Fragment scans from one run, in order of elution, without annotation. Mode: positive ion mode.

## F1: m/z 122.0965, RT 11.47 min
  '122.0967','100'

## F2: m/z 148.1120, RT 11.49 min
  '123.9646','100'
  '148.1121','28'
  '64.9281','24'
  '105.9555','5'

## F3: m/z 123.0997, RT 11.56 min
  '123.1013','100'
  '83.0618','21'

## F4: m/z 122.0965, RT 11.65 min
  '122.0967','100'
  '83.0617','1'

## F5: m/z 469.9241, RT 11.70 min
  '89.0603','100'
  '239.1489','91'
  '129.9876','90'
  '265.9621','50'
  '133.0860','48'
  '90.9771','47'
  '226.9553','18'
  '197.9769','17'
  '158.9656','16'
  '177.1137','7'
  '240.1536','6'
  '151.0978','6'
  '131.9217','6'
  '74.0976','5'
  '120.9587','4'
  '128.9552','4'
  '71.0874','4'
  '271.3386','4'
  '92.1137','4'
  '67.0352','3'

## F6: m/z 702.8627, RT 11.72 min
  '90.9782','100'
  '226.9515','75'
  '158.9663','47'
  '362.9319','18'
  '430.9193','10'
  '545.0576','6'
  '490.4659','5'
  '392.1857','5'
  '403.3376','5'

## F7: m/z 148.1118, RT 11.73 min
  '123.9646','100'
  '148.1121','33'
  '64.9281','20'
  '105.9554','6'

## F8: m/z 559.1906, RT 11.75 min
  '423.2167','100'
  '90.9773','61'
  '424.2202','34'
  '158.9645','13'
  '423.1375','4'
  '423.1645','4'

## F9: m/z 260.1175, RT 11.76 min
  '207.0566','100'
  '167.0755','20'
  '82.9464','14'
  '208.0621','12'
  '72.0821','6'
  '258.1890','6'
  '80.9490','5'
  '92.1189','5'
  '90.9778','5'
  '92.1142','4'
  '184.1007','4'

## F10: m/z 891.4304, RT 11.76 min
  '423.2166','100'
  '424.2195','19'
  '90.9772','17'
  '423.1623','5'
  '445.2060','4'

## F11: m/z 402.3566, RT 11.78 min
  '260.1193','100'
  '283.2637','58'
  '207.0566','51'
  '356.2133','28'
  '191.0617','27'
  '95.0862','23'
  '261.1220','20'
  '129.9876','17'
  '402.3586','17'
  '285.1436','12'
  '90.9782','12'
  '284.2706','11'
  '357.2225','5'
  '286.1470','5'
  '226.9532','4'
  '158.9654','4'
  '189.0483','4'
  '243.0955','3'
  '385.2162','3'

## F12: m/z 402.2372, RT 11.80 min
  '260.1194','100'
  '283.2633','76'
  '207.0567','55'
  '90.9772','54'
  '129.9893','46'
  '356.2132','40'
  '95.0861','32'
  '191.0646','28'
  '402.2383','24'
  '285.1402','21'
  '261.1221','20'
  '226.9553','19'
  '158.9644','18'
  '284.2719','16'
  '265.9662','10'
  '62.9832','10'
  '357.2224','9'
  '384.2157','9'
  '243.0951','5'
  '208.0629','4'
  '97.1026','4'
  '288.1193','3'
  '74.0977','3'
  '400.3495','3'

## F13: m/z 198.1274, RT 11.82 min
  '90.9772','100'
  '198.1277','81'
  '74.0971','22'
  '100.0760','7'
  '62.9830','6'
  '129.9888','5'

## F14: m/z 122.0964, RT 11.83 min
  '122.0966','100'
  '83.0616','1'

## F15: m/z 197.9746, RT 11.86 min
  '90.9773','100'
  '74.0972','27'
  '100.0762','8'
  '62.9831','7'
  '129.9894','6'

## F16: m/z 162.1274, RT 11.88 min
  '162.1278','100'
  '146.0859','9'
  '80.9494','7'
  '122.0976','6'
  '123.0931','3'
  '72.0820','2'

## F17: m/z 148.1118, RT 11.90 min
  '123.9646','100'
  '148.1121','51'
  '64.9281','24'
  '105.9555','5'
  '135.1060','5'
  '124.9693','3'

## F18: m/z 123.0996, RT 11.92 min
  '123.1012','100'
  '83.0610','37'

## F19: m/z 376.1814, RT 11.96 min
  '251.1190','100'
  '297.2415','33'
  '213.1023','31'
  '233.1117','20'
  '252.1264','16'
  '177.0482','15'
  '69.0713','13'
  '145.0416','13'
  '163.0520','6'
  '90.9779','5'
  '129.9888','5'
  '62.9831','5'
  '92.1160','4'
  '231.1147','4'
  '283.9396','4'
  '83.8952','3'
  '200.8783','3'
  '354.0417','3'
  '336.7980','3'

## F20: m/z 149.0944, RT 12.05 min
  '67.0299','100'
  '108.0686','25'
  '107.0607','8'
  '149.0947','5'
  '68.0333','4'
  '68.0503','3'
  '108.0575','3'

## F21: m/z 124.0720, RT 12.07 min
  '82.0532','100'
  '83.0610','31'
  '83.0568','6'
  '122.0730','4'

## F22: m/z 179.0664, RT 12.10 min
  '137.0823','100'
  '95.0610','23'
  '138.0864','8'
  '120.0560','5'
  '68.0503','5'
  '97.0402','3'

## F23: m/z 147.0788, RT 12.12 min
  '67.0298','100'
  '108.0685','37'
  '147.0789','9'
  '107.0607','7'
  '105.0451','4'

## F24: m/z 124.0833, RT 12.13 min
  '124.0871','100'
  '82.0532','97'
  '83.0610','14'
  '84.0561','6'
  '83.0564','5'

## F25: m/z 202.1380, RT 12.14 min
  '161.0822','100'
  '120.0559','11'
  '162.0862','9'
  '179.0927','8'
  '93.0453','5'
  '121.0641','3'

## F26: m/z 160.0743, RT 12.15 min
  '120.0558','100'
  '79.0297','54'
  '68.0502','36'
  '93.0452','34'
  '121.0648','8'
  '138.0661','4'
  '134.0713','4'
  '96.0448','3'
  '66.0347','3'
  '95.0607','3'

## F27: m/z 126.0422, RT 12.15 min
  '124.0872','100'
  '84.0563','44'
  '83.0618','27'
  '83.0570','8'
  '82.0541','4'
  '83.0511','3'
  '85.0603','3'

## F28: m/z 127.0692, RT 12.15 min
  '84.0563','100'
  '83.0611','33'
  '125.0908','16'
  '85.0597','5'

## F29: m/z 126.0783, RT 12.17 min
  '124.0871','100'
  '84.0562','55'
  '83.0618','30'
  '83.0570','9'
  '82.0541','5'

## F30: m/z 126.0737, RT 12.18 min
  '124.0871','100'
  '84.0563','53'
  '83.0611','27'
  '83.0565','9'
  '82.0533','6'

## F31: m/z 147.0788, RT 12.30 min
  '67.0298','100'
  '108.0686','13'
  '147.0790','12'
  '105.0451','7'
  '107.0608','4'

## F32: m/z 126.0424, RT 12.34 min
  '84.0563','100'
  '124.0872','46'
  '83.0611','28'
  '83.0565','13'
  '82.0532','7'

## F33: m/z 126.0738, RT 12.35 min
  '84.0562','100'
  '124.0871','45'
  '83.0611','26'
  '83.0565','15'
  '82.0532','7'
  '85.0596','4'

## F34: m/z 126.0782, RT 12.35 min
  '84.0563','100'
  '124.0872','45'
  '83.0611','27'
  '83.0565','12'
  '82.0533','8'
  '85.0596','5'

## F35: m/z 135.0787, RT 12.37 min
  '93.0453','100'
  '94.0532','99'
  '135.0793','83'
  '95.0612','21'
  '84.0324','10'
  '68.0508','4'
  '54.0351','4'
  '120.0572','4'
  '68.0383','4'
  '96.0571','4'
  '67.0431','4'
  '82.0539','3'
  '108.0699','3'

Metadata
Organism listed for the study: Law enforcement seizures, Powder
Extract: methanol
Material: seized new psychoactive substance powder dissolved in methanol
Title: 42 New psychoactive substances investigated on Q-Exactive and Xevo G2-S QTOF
